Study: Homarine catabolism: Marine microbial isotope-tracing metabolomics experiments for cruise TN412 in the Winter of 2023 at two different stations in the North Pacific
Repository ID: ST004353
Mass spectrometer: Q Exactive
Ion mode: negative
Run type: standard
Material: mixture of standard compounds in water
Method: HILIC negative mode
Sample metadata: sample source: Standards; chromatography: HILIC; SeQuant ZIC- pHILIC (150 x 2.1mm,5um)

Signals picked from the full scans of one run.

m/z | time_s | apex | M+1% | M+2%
147.056 | 464 | 1.1e5 | - | -
141.066 | 464 | 1.1e5 | - | -
134.046 | 464 | 9.9e4 | - | -
187.098 | 464 | 9.7e4 | - | -
80.024 | 464 | 9.4e4 | - | -
64.005 | 464 | 8.4e4 | - | -
135.038 | 464 | 7.2e4 | - | -
180.958 | 464 | 6.5e4 | - | -
217.084 | 464 | 6.3e4 | - | -
101.004 | 465 | 1.7e5 | - | -
115.014 | 466 | 1.3e5 | - | -
93.028 | 466 | 1.1e5 | - | -
83.043 | 466 | 7.3e4 | - | -
82.048 | 466 | 5.8e4 | - | -
140.046 | 467 | 2.4e5 | - | -
68.995 | 467 | 1.1e5 | - | -
223.074 | 467 | 8.5e4 | - | -
175.098 | 467 | 8.2e4 | - | -
85.003 | 467 | 7.5e4 | - | -
147.075 | 467 | 6.0e4 | - | -
197.058 | 467 | 5.9e4 | - | -
148.070 | 467 | 8.2e4 | - | -
132.983 | 467 | 7.7e4 | - | -
95.060 | 468 | 1.6e5 | - | -
207.088 | 468 | 1.0e5 | - | -
187.081 | 468 | 1.0e5 | - | -
164.057 | 468 | 9.1e4 | - | -
119.048 | 469 | 1.1e5 | - | -
185.046 | 469 | 8.4e4 | - | -
61.005 | 469 | 8.2e4 | - | -
197.083 | 471 | 9.8e4 | - | -
203.057 | 471 | 8.2e4 | - | -
226.110 | 471 | 8.0e4 | - | -
164.065 | 471 | 7.6e4 | - | -
266.116 | 472 | 7.1e4 | - | -
215.069 | 472 | 5.0e4 | - | -
305.125 | 473 | 1.3e5 | - | -
64.018 | 473 | 9.2e4 | - | -
93.020 | 473 | 5.4e4 | - | -
176.990 | 474 | 8.7e4 | - | -
96.032 | 474 | 8.2e4 | - | -
129.091 | 474 | 7.7e4 | - | -
153.030 | 474 | 7.1e4 | - | -
179.093 | 474 | 6.8e4 | - | -
319.104 | 474 | 6.0e4 | - | -
106.016 | 475 | 5.1e4 | - | -
172.051 | 476 | 8.0e4 | - | -
252.101 | 476 | 7.2e4 | - | -
253.084 | 476 | 5.4e4 | - | -
80.011 | 477 | 7.9e4 | - | -
101.043 | 478 | 1.2e5 | - | -
256.236 | 478 | 7.5e4 | - | -
144.043 | 478 | 6.0e4 | - | -
82.048 | 478 | 4.8e4 | - | -
68.024 | 478 | 4.8e4 | - | -
184.007 | 478 | 6.8e4 | - | -
64.005 | 478 | 6.3e4 | - | -
61.998 | 479 | 9.5e4 | - | -
122.967 | 479 | 7.4e4 | - | -
135.970 | 479 | 5.9e4 | - | -
126.030 | 480 | 8.5e4 | - | -
226.074 | 480 | 8.2e4 | - | -
226.929 | 480 | 5.0e4 | - | -
155.045 | 481 | 5.0e4 | - | -
175.098 | 481 | 4.9e4 | - | -
121.028 | 482 | 6.4e4 | - | -
124.059 | 483 | 7.0e4 | - | -
63.999 | 483 | 5.9e4 | - | -
123.038 | 483 | 4.8e4 | - | -
177.041 | 484 | 8.8e4 | - | -
134.046 | 484 | 4.9e4 | - | -
137.940 | 485 | 7.4e4 | - | -
61.004 | 485 | 6.8e4 | - | -
138.019 | 485 | 6.6e4 | - | -
96.019 | 485 | 6.5e4 | - | -
66.017 | 485 | 5.9e4 | - | -
83.032 | 485 | 5.8e4 | - | -
100.970 | 485 | 5.3e4 | - | -
153.066 | 485 | 5.2e4 | - | -
78.918 | 485 | 4.8e4 | - | -
61.017 | 486 | 3.5e5 | - | -
68.024 | 486 | 5.9e4 | - | -
264.101 | 486 | 5.1e4 | - | -
92.013 | 486 | 4.9e4 | - | -
61.001 | 487 | 3.8e5 | - | -
128.034 | 487 | 3.4e5 | - | -
251.105 | 487 | 8.8e4 | - | -
222.078 | 487 | 7.4e4 | - | -
178.081 | 487 | 5.6e4 | - | -
132.029 | 487 | 5.2e4 | - | -
168.077 | 487 | 5.2e4 | - | -
172.957 | 488 | 8.5e4 | - | -
170.072 | 488 | 6.8e4 | - | -
170.996 | 488 | 9.7e4 | - | -
129.045 | 488 | 6.6e4 | - | -
163.070 | 489 | 5.9e4 | - | -
93.033 | 490 | 2.5e5 | - | -
94.994 | 490 | 7.1e4 | - | -
129.038 | 491 | 6.9e4 | - | -
117.091 | 491 | 6.3e4 | - | -
253.085 | 491 | 5.1e4 | - | -
213.074 | 492 | 1.7e5 | - | -
164.057 | 493 | 6.6e4 | - | -
93.020 | 493 | 5.2e4 | - | -
148.043 | 494 | 5.0e5 | - | -
61.027 | 496 | 7.9e4 | - | -
83.032 | 496 | 6.6e4 | - | -
61.017 | 497 | 2.3e5 | - | -
223.074 | 497 | 1.0e5 | - | -
64.005 | 498 | 6.9e4 | - | -
112.022 | 498 | 1.9e5 | - | -
151.039 | 498 | 5.3e4 | - | -
61.017 | 499 | 4.6e5 | - | -
214.081 | 499 | 1.8e5 | - | -
103.094 | 499 | 6.6e4 | - | -
212.000 | 499 | 5.7e4 | - | -
61.001 | 500 | 3.9e5 | - | -
119.060 | 500 | 3.2e5 | - | -
158.055 | 500 | 1.0e5 | - | -
199.062 | 500 | 9.2e4 | - | -
187.081 | 500 | 8.4e4 | - | -
92.013 | 500 | 6.2e4 | - | -
103.059 | 500 | 5.6e4 | - | -
68.024 | 501 | 8.5e4 | - | -
63.999 | 501 | 8.4e4 | - | -
150.016 | 501 | 8.4e4 | - | -
211.912 | 501 | 6.5e4 | - | -
284.268 | 501 | 5.4e4 | - | -
61.998 | 502 | 1.1e5 | - | -
135.038 | 502 | 7.5e4 | - | -
64.018 | 502 | 7.0e4 | - | -
61.004 | 502 | 6.9e4 | - | -
146.024 | 502 | 5.4e4 | - | -
212.019 | 502 | 4.9e4 | - | -
78.918 | 502 | 4.8e4 | - | -
268.077 | 503 | 2.7e5 | 17 | -
190.062 | 504 | 4.4e5 | - | -
94.004 | 504 | 2.0e5 | - | -
179.057 | 504 | 2.0e5 | - | -
143.107 | 504 | 1.4e5 | - | -
151.051 | 504 | 1.3e5 | - | -
207.088 | 504 | 1.2e5 | - | -
289.056 | 504 | 8.3e4 | - | -
92.026 | 504 | 7.6e4 | - | -
240.089 | 504 | 6.7e4 | - | -
192.077 | 504 | 6.3e4 | - | -
129.045 | 504 | 6.1e4 | - | -
125.054 | 504 | 6.0e4 | - | -
168.015 | 504 | 5.7e4 | - | -
192.089 | 504 | 5.7e4 | - | -
93.018 | 504 | 5.3e4 | - | -
141.030 | 504 | 5.1e4 | - | -
226.927 | 504 | 5.1e4 | - | -
121.028 | 505 | 8.2e4 | - | -
107.060 | 505 | 7.7e4 | - | -
126.030 | 505 | 7.5e4 | - | -
178.073 | 505 | 6.7e4 | - | -
185.046 | 507 | 1.1e5 | - | -
110.071 | 507 | 7.6e4 | - | -
252.100 | 507 | 7.2e4 | - | -
256.236 | 507 | 6.7e4 | - | -
307.054 | 508 | 7.4e4 | - | -
144.043 | 508 | 4.9e4 | - | -
164.057 | 508 | 6.9e4 | - | -
116.024 | 509 | 3.8e5 | - | -
66.017 | 509 | 9.5e4 | - | -
147.056 | 509 | 9.4e4 | - | -
124.059 | 509 | 9.2e4 | - | -
96.019 | 509 | 8.0e4 | - | -
151.070 | 509 | 7.2e4 | - | -
220.084 | 509 | 6.4e4 | - | -
251.105 | 510 | 6.6e4 | - | -
188.083 | 510 | 5.8e4 | - | -
289.093 | 511 | 1.2e5 | - | -
235.121 | 511 | 5.2e4 | - | -
103.028 | 513 | 1.0e5 | - | -
121.028 | 514 | 5.7e4 | - | -
61.036 | 515 | 8.2e4 | - | -
129.030 | 515 | 5.4e4 | - | -
134.071 | 516 | 4.4e5 | - | -
76.987 | 516 | 3.8e5 | - | -
98.035 | 516 | 2.1e5 | - | -
115.029 | 516 | 1.6e5 | - | -
116.034 | 516 | 1.5e5 | - | -
115.014 | 516 | 1.3e5 | - | -
132.029 | 516 | 9.6e4 | - | -
97.003 | 516 | 8.7e4 | - | -
170.047 | 516 | 8.4e4 | - | -
110.071 | 516 | 7.5e4 | - | -
96.019 | 516 | 6.2e4 | - | -
184.007 | 516 | 6.2e4 | - | -
269.116 | 516 | 5.8e4 | - | -
96.032 | 516 | 5.7e4 | - | -
82.048 | 516 | 5.3e4 | - | -
111.038 | 516 | 5.0e4 | - | -
158.046 | 517 | 2.0e5 | - | -
228.089 | 517 | 1.8e5 | - | -
160.070 | 517 | 6.7e4 | - | -
153.030 | 517 | 5.6e4 | - | -
267.100 | 517 | 5.3e4 | - | -
135.067 | 518 | 4.9e5 | - | -
160.062 | 518 | 4.5e5 | - | -
202.073 | 518 | 3.8e5 | - | -
207.088 | 518 | 3.5e5 | - | -
179.057 | 518 | 2.4e5 | - | -
178.062 | 518 | 2.2e5 | - | -
140.965 | 518 | 2.2e5 | - | -
151.062 | 518 | 1.9e5 | - | -
126.066 | 518 | 1.6e5 | - | -
180.077 | 518 | 1.5e5 | - | -
112.051 | 518 | 1.4e5 | - | -
168.077 | 518 | 1.3e5 | - | -
266.116 | 518 | 1.3e5 | - | -
153.066 | 518 | 1.2e5 | - | -
215.105 | 518 | 1.2e5 | - | -
141.066 | 518 | 1.2e5 | - | -
255.100 | 518 | 1.2e5 | - | -
218.105 | 518 | 1.2e5 | - | -
136.040 | 518 | 1.2e5 | - | -
218.068 | 518 | 1.2e5 | - | -
154.061 | 518 | 1.2e5 | - | -
217.073 | 518 | 1.1e5 | - | -
214.109 | 518 | 1.0e5 | - | -
152.082 | 518 | 1.0e5 | - | -
217.084 | 518 | 9.9e4 | - | -
108.032 | 518 | 9.7e4 | - | -
80.011 | 518 | 9.6e4 | - | -
242.105 | 518 | 9.6e4 | - | -
93.020 | 518 | 9.5e4 | - | -
282.111 | 518 | 9.1e4 | - | -
199.062 | 518 | 9.0e4 | - | -
165.041 | 518 | 8.9e4 | - | -
226.073 | 518 | 8.9e4 | - | -
178.073 | 518 | 8.9e4 | - | -
131.061 | 518 | 8.8e4 | - | -
232.084 | 518 | 8.7e4 | - | -
149.071 | 518 | 8.4e4 | - | -
182.047 | 518 | 8.2e4 | - | -
176.094 | 518 | 7.6e4 | - | -
179.093 | 518 | 7.5e4 | - | -
215.094 | 518 | 7.4e4 | - | -
187.098 | 518 | 7.3e4 | - | -
119.043 | 518 | 7.0e4 | - | -
155.045 | 518 | 6.5e4 | - | -
151.039 | 518 | 6.3e4 | - | -
240.089 | 518 | 6.1e4 | - | -
181.073 | 518 | 5.8e4 | - | -
174.041 | 518 | 5.8e4 | - | -
118.004 | 518 | 5.2e4 | - | -
189.089 | 518 | 4.8e4 | - | -
139.062 | 519 | 8.1e4 | - | -
177.041 | 519 | 7.6e4 | - | -
135.970 | 519 | 6.6e4 | - | -
93.028 | 520 | 8.5e4 | - | -
141.030 | 520 | 7.6e4 | - | -
203.057 | 520 | 7.2e4 | - | -
120.043 | 520 | 5.7e4 | - | -
61.027 | 520 | 8.0e4 | - | -
264.109 | 521 | 7.2e4 | - | -
137.940 | 521 | 5.1e4 | - | -
61.001 | 522 | 3.6e5 | - | -
135.067 | 523 | 4.5e5 | - | -
94.040 | 523 | 3.0e5 | - | -
84.019 | 523 | 2.6e5 | - | -
192.089 | 523 | 1.3e5 | - | -
122.967 | 523 | 1.0e5 | - | -
80.024 | 523 | 9.6e4 | - | -
123.030 | 523 | 8.8e4 | - | -
61.004 | 523 | 7.9e4 | - | -
240.100 | 523 | 7.8e4 | - | -
83.032 | 523 | 7.1e4 | - | -
100.003 | 523 | 7.0e4 | - | -
97.051 | 523 | 6.4e4 | - | -
213.074 | 525 | 1.6e5 | - | -
238.949 | 526 | 5.9e4 | - | -
61.004 | 528 | 5.0e4 | - | -
78.918 | 530 | 6.0e4 | - | -
95.979 | 531 | 1.6e5 | - | -
268.071 | 532 | 5.8e4 | - | -
89.023 | 535 | 4.1e5 | - | -
172.957 | 535 | 1.3e5 | - | -
198.956 | 535 | 4.8e4 | - | -
102.055 | 536 | 2.6e5 | - | -
122.035 | 537 | 3.7e5 | - | -
199.074 | 537 | 5.4e4 | - | -
117.091 | 538 | 6.7e4 | - | -
154.947 | 538 | 6.1e4 | - | -
146.024 | 538 | 4.8e4 | - | -
76.969 | 539 | 3.9e5 | - | -
180.958 | 539 | 1.2e5 | - | -
256.236 | 539 | 6.0e4 | - | -
103.998 | 539 | 5.8e4 | - | -
102.055 | 540 | 3.4e5 | - | -
194.905 | 540 | 6.1e4 | - | -
141.055 | 540 | 4.9e4 | - | -
151.039 | 542 | 5.3e4 | - | -
61.036 | 545 | 6.1e4 | - | -
147.056 | 545 | 5.6e4 | - | -
148.062 | 545 | 5.3e4 | - | -
143.035 | 545 | 5.3e4 | - | -
158.035 | 545 | 5.1e4 | - | -
155.036 | 545 | 5.0e4 | - | -
66.009 | 547 | 4.7e5 | - | -
122.035 | 547 | 3.6e5 | - | -
61.017 | 547 | 3.2e5 | - | -
200.094 | 547 | 1.6e5 | - | -
160.062 | 547 | 1.4e5 | - | -
108.039 | 547 | 1.1e5 | - | -
138.030 | 547 | 8.7e4 | - | -
99.055 | 547 | 5.7e4 | - | -
201.089 | 547 | 5.6e4 | - | -
193.073 | 547 | 5.3e4 | - | -
135.067 | 548 | 1.7e5 | - | -
121.059 | 548 | 4.9e4 | - | -
123.055 | 550 | 3.9e5 | - | -
61.027 | 550 | 6.7e4 | - | -
71.013 | 553 | 5.3e5 | - | -
78.918 | 553 | 4.3e5 | - | -
170.996 | 553 | 1.1e5 | - | -
216.073 | 553 | 7.0e4 | - | -
61.001 | 555 | 2.9e5 | - | -
80.964 | 559 | 4.4e5 | - | -
61.017 | 559 | 2.2e5 | - | -
76.987 | 560 | 9.1e4 | - | -
140.918 | 561 | 4.1e5 | - | -
111.055 | 561 | 2.5e5 | - | -
182.824 | 561 | 1.8e5 | - | -
226.054 | 561 | 1.4e5 | - | -
308.676 | 561 | 9.8e4 | - | -
114.019 | 561 | 9.6e4 | - | -
186.062 | 561 | 8.2e4 | - | -
76.003 | 561 | 5.3e4 | - | -
254.882 | 561 | 5.0e4 | - | -
115.050 | 561 | 4.8e4 | - | -
142.916 | 562 | 4.4e5 | - | -
304.681 | 562 | 3.2e5 | - | -
302.683 | 562 | 1.9e5 | - | -
184.822 | 562 | 9.2e4 | - | -
180.826 | 562 | 8.3e4 | - | -
61.036 | 562 | 6.4e4 | - | -
239.105 | 562 | 6.2e4 | - | -
189.078 | 563 | 2.1e5 | - | -
306.678 | 563 | 2.1e5 | - | -
216.089 | 563 | 1.0e5 | - | -
300.685 | 563 | 7.3e4 | - | -
158.072 | 563 | 6.8e4 | - | -
82.029 | 564 | 5.3e5 | - | -
131.035 | 564 | 4.9e5 | - | -
130.040 | 564 | 4.9e5 | - | -
171.067 | 564 | 4.6e5 | - | -
133.051 | 564 | 4.5e5 | - | -
123.055 | 564 | 4.4e5 | - | -
134.035 | 564 | 4.3e5 | - | -
157.051 | 564 | 3.9e5 | - | -
122.035 | 564 | 3.7e5 | - | -
150.066 | 564 | 3.7e5 | - | -
147.067 | 564 | 3.6e5 | - | -
90.009 | 564 | 3.5e5 | - | -
159.067 | 564 | 3.4e5 | - | -
110.035 | 564 | 3.2e5 | - | -
65.997 | 564 | 2.8e5 | - | -
186.078 | 564 | 2.7e5 | - | -
107.024 | 564 | 2.6e5 | - | -
162.067 | 564 | 2.4e5 | - | -
93.008 | 564 | 2.4e5 | - | -
144.056 | 564 | 2.4e5 | - | -
172.062 | 564 | 2.0e5 | - | -
96.056 | 564 | 1.9e5 | - | -
198.078 | 564 | 1.7e5 | - | -
116.024 | 564 | 1.7e5 | - | -
108.056 | 564 | 1.7e5 | - | -
69.008 | 564 | 1.7e5 | - | -
89.013 | 564 | 1.7e5 | - | -
160.051 | 564 | 1.6e5 | - | -
67.029 | 564 | 1.5e5 | - | -
187.062 | 564 | 1.4e5 | - | -
161.046 | 564 | 1.3e5 | - | -
133.040 | 564 | 1.3e5 | - | -
119.024 | 564 | 1.3e5 | - | -
119.060 | 564 | 1.2e5 | - | -
202.073 | 564 | 1.2e5 | - | -
110.043 | 564 | 1.1e5 | - | -
152.046 | 564 | 1.1e5 | - | -
164.082 | 564 | 1.0e5 | - | -
135.055 | 564 | 1.0e5 | - | -
174.078 | 564 | 1.0e5 | - | -
158.046 | 564 | 9.8e4 | - | -
156.056 | 564 | 9.7e4 | - | -
146.035 | 564 | 9.7e4 | - | -
213.090 | 564 | 9.6e4 | - | -
210.078 | 564 | 9.2e4 | - | -
183.067 | 564 | 9.1e4 | - | -
174.067 | 564 | 9.0e4 | - | -
120.019 | 564 | 8.8e4 | - | -
135.030 | 564 | 7.9e4 | - | -
203.093 | 564 | 7.8e4 | - | -
199.073 | 564 | 6.5e4 | - | -
115.029 | 564 | 6.3e4 | - | -
188.057 | 564 | 6.3e4 | - | -
146.054 | 564 | 5.9e4 | - | -
